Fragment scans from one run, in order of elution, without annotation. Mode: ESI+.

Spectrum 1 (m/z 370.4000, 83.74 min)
133.1670,9;
227.2852,12;
244.2984,6;
254.2109,7;
285.1249,55;
289.0623,6;
296.3251,9;
300.3373,17;
309.3635,7;
310.2934,30;
311.2321,17;
312.3224,29;
325.8342,14;
328.3072,27;
329.1734,51;
334.3724,9;
353.3492,100;
354.3284,14

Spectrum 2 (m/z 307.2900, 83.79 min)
153.1410,9;
167.0823,3;
170.2187,5;
178.1672,20;
179.1477,3;
189.2179,4;
195.2393,4;
219.2308,3;
235.2834,89;
236.2747,4;
248.2511,3;
249.2916,5;
250.3086,100;
251.0853,9;
265.2754,5;
289.3225,28;
290.2968,19

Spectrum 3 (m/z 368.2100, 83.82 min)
132.1713,100;
308.2366,2;
322.3937,2;
350.3404,14;
351.3681,8

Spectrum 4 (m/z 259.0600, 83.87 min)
99.1275,6;
139.1703,6;
158.0934,5;
162.2099,100;
163.0524,17;
173.1571,10;
174.2128,7;
175.1981,25;
177.1837,5;
186.0983,8;
200.2505,19;
202.2527,42;
203.1541,15;
214.2584,9;
216.0312,22;
223.9013,12;
224.9347,5;
236.2069,8

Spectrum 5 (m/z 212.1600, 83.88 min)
111.1398,3;
113.1100,24;
135.0549,3;
137.1816,15;
139.1474,38;
152.1758,47;
153.1503,43;
154.2016,86;
155.1353,100;
167.1265,4;
169.1891,4;
180.2272,13;
184.2196,11;
194.2285,75

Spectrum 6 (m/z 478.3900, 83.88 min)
95.0856,3;
102.1277,11;
107.9662,2;
109.1014,3;
111.1172,2;
123.1166,4;
151.1480,3;
167.9937,4;
303.2277,2;
304.9041,18;
322.9143,34;
360.8380,29;
418.8551,13;
419.8526,100;
436.8537,2;
437.8638,4

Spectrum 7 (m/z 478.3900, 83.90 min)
249.0436,11;
309.1837,10;
324.2690,11;
357.3120,15;
380.3752,14;
393.3144,36;
397.2814,10;
404.4737,14;
418.3221,60;
419.4029,42;
420.4418,30;
421.4734,28;
433.5146,30;
435.4830,14;
459.7425,31;
461.4738,100;
469.4430,16;
470.1246,17

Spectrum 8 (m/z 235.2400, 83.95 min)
118.1525,100;
118.8643,6;
132.1084,6;
136.1373,5;
138.1727,15;
153.1964,9;
178.2271,14;
193.0547,18;
217.2665,14;
235.2411,4

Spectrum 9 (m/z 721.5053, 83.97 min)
184.2162,68;
580.8263,24;
590.8523,14;
594.2211,14;
595.5566,36;
597.6897,31;
617.4674,13;
636.4042,42;
637.3060,18;
661.2416,41;
662.2040,19;
663.1376,18;
663.9980,16;
677.8171,18;
685.3564,13;
703.0353,73;
703.8789,100;
704.8862,82

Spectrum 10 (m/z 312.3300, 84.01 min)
151.1306,12;
152.1771,20;
210.2582,10;
212.2356,12;
224.2824,12;
227.0753,75;
228.0347,5;
232.8577,13;
237.2453,27;
251.2670,34;
255.2306,10;
257.2845,7;
268.8527,19;
277.3311,9;
292.2159,5;
295.3282,100

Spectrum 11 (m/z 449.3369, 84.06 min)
95.0855,79;
97.1006,54;
105.0434,33;
109.1016,97;
123.1169,100;
128.9260,32;
133.9860,30;
173.9933,35;
179.0246,36;
182.2278,30;
213.0001,33;
294.2905,28;
390.9380,34

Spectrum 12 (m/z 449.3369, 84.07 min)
123.1239,7;
254.3070,5;
291.3510,7;
364.0168,16;
371.3114,4;
373.4626,4;
387.4232,7;
389.3911,30;
391.4658,25;
393.4261,4;
403.4744,5;
405.4418,7;
406.3447,10;
407.4098,11;
417.4686,5;
431.4795,100;
432.4150,25;
433.4368,4

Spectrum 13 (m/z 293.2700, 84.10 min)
98.0965,28;
124.1120,66;
138.1276,97;
139.1230,14;
140.1432,15;
141.1385,11;
153.1384,55;
154.1228,9;
164.1432,100;
178.1588,46;
179.1541,14;
181.1689,12;
193.1696,12;
221.2008,57;
233.2016,13;
236.2122,91;
250.2274,41;
276.2442,22

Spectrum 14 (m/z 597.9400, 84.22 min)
455.3968,9;
466.4973,11;
482.1706,10;
498.5177,15;
502.2447,11;
510.6013,10;
512.5992,10;
513.4351,35;
537.7509,33;
538.5601,17;
539.6410,14;
540.5454,10;
552.6414,10;
554.6616,10;
561.6725,14;
579.6157,85;
580.4774,100;
581.6351,60

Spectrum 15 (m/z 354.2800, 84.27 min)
103.1039,100;
175.1614,67;
337.3902,39

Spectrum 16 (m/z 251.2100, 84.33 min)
99.1287,5;
119.1600,4;
125.0410,5;
143.1713,4;
146.9515,4;
175.2057,8;
195.1428,23;
233.2959,100;
234.2569,71;
234.8714,4

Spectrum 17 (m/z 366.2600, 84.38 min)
95.0860,33;
106.9128,38;
148.0414,26;
153.1337,21;
154.1200,100;
203.0444,24;
268.3035,27;
281.1169,25;
310.2634,23;
348.2102,43

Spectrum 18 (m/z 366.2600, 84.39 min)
154.1049,25;
251.3131,8;
281.1396,10;
282.2880,23;
284.3003,6;
292.1880,7;
304.8633,6;
306.2295,55;
307.2976,13;
308.2119,10;
309.2704,17;
320.3902,12;
321.2559,15;
322.3498,28;
323.2292,13;
331.2000,17;
348.3942,100;
349.3421,52

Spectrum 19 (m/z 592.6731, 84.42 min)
591.3379,1;
591.4256,1;
591.6630,100;
592.2126,1;
592.2987,1;
592.4290,1;
592.5132,1;
592.6745,75;
593.1379,1

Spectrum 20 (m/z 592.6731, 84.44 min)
340.9197,12;
507.5472,20;
508.3988,19;
532.5859,23;
533.5613,37;
534.4547,20;
547.3347,13;
548.6400,14;
556.9264,10;
574.7418,86;
575.6131,100;
576.4186,19

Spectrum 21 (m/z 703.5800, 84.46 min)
184.1149,55;
364.4037,98;
365.3996,53;
366.0548,6;
391.4742,9;
618.1124,14;
618.8560,7;
619.4704,6;
643.5198,25;
644.6080,13;
645.6906,14;
658.7735,7;
659.9821,6;
667.8103,9;
673.9266,6;
685.1281,17;
685.8337,100;
686.6666,26

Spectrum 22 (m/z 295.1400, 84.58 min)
138.1309,9;
139.1122,4;
179.2202,3;
197.2511,10;
209.2468,4;
210.1014,4;
211.2007,4;
235.2970,8;
237.2654,12;
238.2773,100;
239.1726,7;
252.3162,9;
267.3351,2;
277.3427,80

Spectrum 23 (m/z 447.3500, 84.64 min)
141.1808,48;
148.9908,3;
289.1970,100;
290.1190,3;
307.3547,18;
362.2130,3;
387.3535,8;
388.4409,5;
389.3997,7;
391.2950,2;
403.3778,3;
405.4753,5;
429.5060,27;
430.4420,7;
431.3055,32;
432.1084,2

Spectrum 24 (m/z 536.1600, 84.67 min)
149.0448,50;
167.0553,20;
221.0841,10;
223.0631,9;
239.0946,7;
281.0511,54;
299.0616,100;
302.9078,5;
320.9192,14;
322.9148,7;
341.0176,6;
344.9761,28;
358.8434,11;
359.0280,15;
415.0362,31;
417.8569,42;
451.8617,5;
476.8698,24

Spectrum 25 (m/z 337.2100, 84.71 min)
139.1785,12;
140.1362,13;
179.2021,65;
185.1465,13;
202.1678,11;
211.0482,10;
235.2798,13;
237.1471,23;
244.0367,25;
279.2336,100;
280.2913,47;
289.3503,10;
295.3571,58;
308.9986,14;
320.3340,94

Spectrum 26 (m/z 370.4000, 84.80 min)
195.1606,27;
253.1677,11;
281.0621,24;
282.2631,28;
285.2242,51;
286.2401,14;
287.2113,15;
288.2929,15;
289.1968,25;
295.1279,30;
308.2183,13;
311.3126,38;
312.3295,58;
324.7489,16;
329.2764,100;
343.3758,14;
354.1996,11;
362.4190,23

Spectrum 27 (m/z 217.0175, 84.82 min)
100.1234,4;
112.1255,5;
116.1311,6;
129.1613,7;
133.1748,5;
133.8407,2;
135.1795,3;
146.1107,6;
156.1724,19;
157.0844,100;
158.0531,61;
174.1985,17;
176.1396,34;
182.1297,10;
184.0927,8;
190.0416,7

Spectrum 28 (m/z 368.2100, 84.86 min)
132.1276,100;
132.8701,5;
286.1016,2;
308.2959,4;
332.2362,3;
350.4296,25;
351.3690,6

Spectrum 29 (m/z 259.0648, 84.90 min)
113.0561,6;
129.0945,12;
133.1520,4;
142.9511,6;
145.9937,5;
147.1505,3;
162.2044,84;
185.2296,100;
200.2313,44;
201.2586,14;
202.2354,23;
213.2544,12;
215.1597,9;
218.1375,4;
223.1893,4;
227.1663,10;
229.2390,50;
240.2300,32

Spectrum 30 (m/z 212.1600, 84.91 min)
79.0006,3;
115.9371,8;
122.0862,5;
126.1151,100;
127.1457,18;
132.1633,11;
137.0796,12;
141.0549,25;
156.1142,3;
166.1905,27

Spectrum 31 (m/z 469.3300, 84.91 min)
95.0854,1;
157.0858,1;
329.1721,4;
469.3280,100

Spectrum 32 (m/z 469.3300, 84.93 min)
213.1555,28;
283.2573,11;
357.2006,14;
367.4417,11;
383.2934,9;
384.3402,20;
385.3405,47;
387.4124,24;
393.3897,13;
406.0656,12;
409.3839,66;
410.3778,15;
411.3510,49;
415.4418,11;
426.4241,21;
427.4457,23;
451.5421,100;
452.4694,91

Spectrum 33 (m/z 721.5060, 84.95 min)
146.9811,4;
184.0731,100;
185.0763,8;
343.0558,2;
717.4873,2

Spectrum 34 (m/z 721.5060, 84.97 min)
184.1465,50;
580.6901,13;
595.6493,30;
597.7385,14;
606.7964,16;
623.7865,25;
636.3433,61;
637.4016,14;
659.8275,14;
661.6836,34;
662.8005,16;
663.6292,22;
677.6345,15;
678.6166,16;
679.8763,15;
702.9269,45;
703.7018,100;
704.7400,94

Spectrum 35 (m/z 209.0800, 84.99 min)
149.1210,73;
163.2137,4;
167.1231,48;
167.9265,5;
191.1340,100;
192.1970,16

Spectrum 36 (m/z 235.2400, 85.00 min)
110.0504,2;
119.1526,2;
124.1404,4;
125.1476,5;
133.0468,3;
138.1449,100;
139.1065,4;
152.1358,7;
153.1804,32;
161.0055,6;
164.0621,5;
175.1880,19;
178.2319,82;
179.0940,14;
193.2074,67;
216.2023,2;
217.2621,97;
218.2655,25

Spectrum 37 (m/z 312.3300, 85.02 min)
166.1221,5;
197.9470,5;
202.0657,3;
210.2571,11;
214.2527,7;
227.2557,20;
227.8930,5;
234.2795,3;
249.2743,4;
250.3039,6;
252.2403,45;
254.3026,24;
255.1790,6;
256.1478,3;
266.2918,10;
269.3214,5;
276.3318,5;
294.3237,100

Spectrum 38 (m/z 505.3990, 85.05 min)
281.1631,9;
283.1879,10;
374.0256,9;
388.1750,14;
420.1904,27;
421.0339,18;
445.4237,29;
446.1819,10;
447.2874,32;
448.1407,8;
459.6714,8;
461.4662,8;
463.0892,13;
469.4565,14;
477.5257,10;
487.5466,100;
488.4776,34;
497.0999,19

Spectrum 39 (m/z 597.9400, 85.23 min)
409.3087,19;
427.8911,19;
435.1415,16;
478.1061,14;
492.3179,16;
512.4695,19;
513.4229,99;
536.8574,18;
537.7234,47;
539.5717,31;
540.2120,20;
541.3638,25;
551.6163,23;
553.7141,31;
579.6159,74;
580.6242,100;
581.5913,98;
589.0426,16

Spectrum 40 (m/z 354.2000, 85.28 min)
103.0905,100;
118.1286,40;
175.1366,77;
294.2697,4;
296.3127,3;
337.3092,45

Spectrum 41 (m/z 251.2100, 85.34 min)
124.1249,14;
139.1350,13;
154.1821,100;
166.0597,2;
175.1363,6;
179.2222,23;
181.2213,3;
194.2473,27;
208.1689,2;
209.2649,10;
233.2253,42;
234.2505,20

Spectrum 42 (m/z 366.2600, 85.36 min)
109.1014,32;
153.9165,19;
154.1203,100;
234.0478,19;
268.3012,30;
292.8630,20;
348.2153,23;
361.0773,18;
361.1914,17

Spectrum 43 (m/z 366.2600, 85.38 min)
145.9268,3;
154.1330,28;
181.8864,2;
205.9283,3;
240.2835,5;
252.0642,3;
279.2446,8;
281.2838,10;
290.1592,4;
294.3660,13;
305.7346,6;
307.2641,11;
309.1755,13;
321.3186,3;
324.3438,12;
330.3777,7;
348.3939,100;
349.3875,31

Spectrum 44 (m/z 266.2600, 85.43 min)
150.1547,2;
153.0699,7;
167.2176,79;
167.8909,10;
179.0649,3;
181.2291,14;
182.1818,3;
208.2378,12;
209.2607,100;
210.1164,4;
221.2208,4;
222.2670,5;
224.2756,7;
231.2795,3;
248.2551,30

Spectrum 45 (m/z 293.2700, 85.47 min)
98.0965,30;
124.1120,61;
138.1276,89;
139.1229,14;
140.1434,17;
141.1388,13;
153.1385,61;
164.1433,100;
178.1589,49;
179.1537,17;
181.1693,15;
193.1691,13;
221.2010,49;
233.2024,11;
236.2121,94;
250.2273,41;
275.1965,9;
276.2445,23

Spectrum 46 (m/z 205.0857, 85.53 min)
133.9888,3;
135.1587,7;
144.1122,10;
145.1332,9;
147.0999,15;
152.0674,4;
163.1045,100;
164.1050,27;
187.2365,30;
188.2170,51;
189.0421,5;
198.9641,2

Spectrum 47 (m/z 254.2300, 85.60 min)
152.0814,13;
153.1237,5;
157.1938,4;
178.2161,14;
179.2107,14;
180.1896,5;
182.1858,21;
183.1329,2;
194.1668,16;
211.2210,4;
212.1762,9;
226.1873,3;
235.2931,27;
236.2921,100

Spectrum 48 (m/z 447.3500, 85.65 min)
85.1093,9;
99.1064,16;
141.1145,66;
149.0390,5;
235.2306,9;
286.9729,4;
288.1620,7;
289.2000,100;
307.2802,33;
359.3280,5;
362.1741,3;
363.0860,7;
386.7148,3;
387.4033,9;
389.4014,10;
403.4235,5;
429.4503,34;
431.2435,44

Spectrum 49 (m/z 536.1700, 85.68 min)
149.0449,52;
167.0554,19;
221.0843,11;
223.0635,9;
239.0946,6;
281.0511,56;
299.0618,100;
302.9085,7;
320.9194,14;
322.9148,7;
341.0181,6;
344.9761,27;
358.8441,12;
359.0287,15;
415.0367,32;
417.8571,45;
451.8619,6;
476.8699,25

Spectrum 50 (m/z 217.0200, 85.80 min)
100.9102,5;
143.1640,16;
158.1588,90;
158.9344,47;
161.1921,22;
167.0703,5;
171.0945,41;
173.1951,100;
176.1361,41;
180.1094,4;
186.1465,10;
198.1799,61;
200.1761,84;
202.2371,7;
212.9561,12

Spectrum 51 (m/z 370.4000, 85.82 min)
128.0945,8;
193.0705,11;
195.1362,22;
222.1042,8;
227.1420,8;
228.1459,10;
270.1946,15;
277.3218,8;
285.1180,37;
289.1771,9;
311.3244,22;
312.0725,18;
313.0847,21;
328.3162,53;
329.1805,44;
334.3451,16;
335.3937,10;
353.3381,100

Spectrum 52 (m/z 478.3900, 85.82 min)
95.0852,3;
102.1277,7;
107.9668,2;
109.1011,3;
123.1170,4;
167.9943,4;
281.9096,2;
304.9041,15;
322.9144,29;
359.8384,2;
360.8382,24;
418.8543,13;
419.8522,100;
437.8656,4;
478.3844,5

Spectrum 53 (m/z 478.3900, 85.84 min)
240.3049,9;
357.2635,9;
361.0806,12;
373.2712,8;
379.7544,10;
390.3205,8;
393.0795,35;
394.1772,20;
403.8896,8;
417.7659,13;
420.4057,23;
421.3427,9;
433.3774,13;
443.4966,17;
459.7648,16;
460.5235,100;
461.4655,66;
469.0867,8

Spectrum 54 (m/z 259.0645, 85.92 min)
116.9147,7;
129.1355,12;
135.9088,6;
143.9989,13;
157.0632,15;
162.2126,100;
163.1940,12;
181.1559,6;
184.2216,13;
185.2162,80;
199.1862,78;
200.1723,51;
212.2537,7;
216.2578,8;
217.2172,36;
224.2865,5;
227.2689,8;
229.2541,47

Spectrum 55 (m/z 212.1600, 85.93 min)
94.9859,4;
96.8826,16;
97.9081,7;
108.1387,13;
114.0613,12;
116.0910,3;
124.8594,3;
127.1068,5;
128.9142,3;
138.1263,7;
140.1703,37;
152.1855,33;
154.1737,100;
155.1665,51;
156.1281,9;
180.2332,13;
194.2436,55;
208.7600,2

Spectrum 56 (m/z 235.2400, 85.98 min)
73.0755,2;
113.1316,6;
120.0294,4;
128.8602,2;
147.1723,2;
154.1606,3;
163.1808,2;
175.2239,52;
179.1863,15;
189.2091,11;
193.1679,100;
194.1712,8;
206.8995,4;
220.0324,3

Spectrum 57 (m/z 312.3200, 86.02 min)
95.1309,3;
122.0932,4;
174.1548,3;
178.1198,3;
186.1229,4;
196.2047,5;
198.2335,3;
214.1412,5;
215.1782,6;
227.0633,34;
234.2962,5;
252.2643,49;
255.2596,6;
267.2982,5;
285.0941,3;
294.3184,100;
295.3247,30;
296.1374,7

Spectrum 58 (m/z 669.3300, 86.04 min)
283.3509,3;
524.8065,2;
538.8053,3;
551.0813,3;
552.7885,100;
553.5008,6;
608.8761,3;
609.7267,5;
611.0248,6;
611.9366,3;
650.9714,5;
651.8849,11;
652.5809,8

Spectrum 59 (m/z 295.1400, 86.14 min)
153.1945,10;
156.1947,6;
196.2244,100;
197.0569,29;
210.2231,6;
217.7992,15;
225.2653,14;
232.2025,5;
237.2625,59;
239.0304,62;
241.8582,9;
249.8258,14;
253.3170,26;
260.1292,5;
261.2673,11;
266.8486,17

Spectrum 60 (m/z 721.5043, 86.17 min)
184.1614,36;
185.0216,20;
595.5541,54;
597.6963,20;
630.4049,13;
633.9756,22;
636.3309,27;
661.7478,33;
662.7656,24;
663.5192,36;
664.8287,16;
675.9506,13;
677.4747,32;
678.5759,14;
685.6685,13;
702.8361,48;
703.8231,100;
704.8934,36

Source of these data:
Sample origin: Homo sapiens
Mass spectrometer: LTQ Orbitrap Velos
Study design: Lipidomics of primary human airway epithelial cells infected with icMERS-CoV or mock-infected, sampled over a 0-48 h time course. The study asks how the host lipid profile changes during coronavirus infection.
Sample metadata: method: lipidomics LC-MS/MS positive mode, HSS T3 column, LTQ Orbitrap Velos; time: 36 h; material: primary human airway epithelial cells; treatment: icMERS-CoV infection
Dataset: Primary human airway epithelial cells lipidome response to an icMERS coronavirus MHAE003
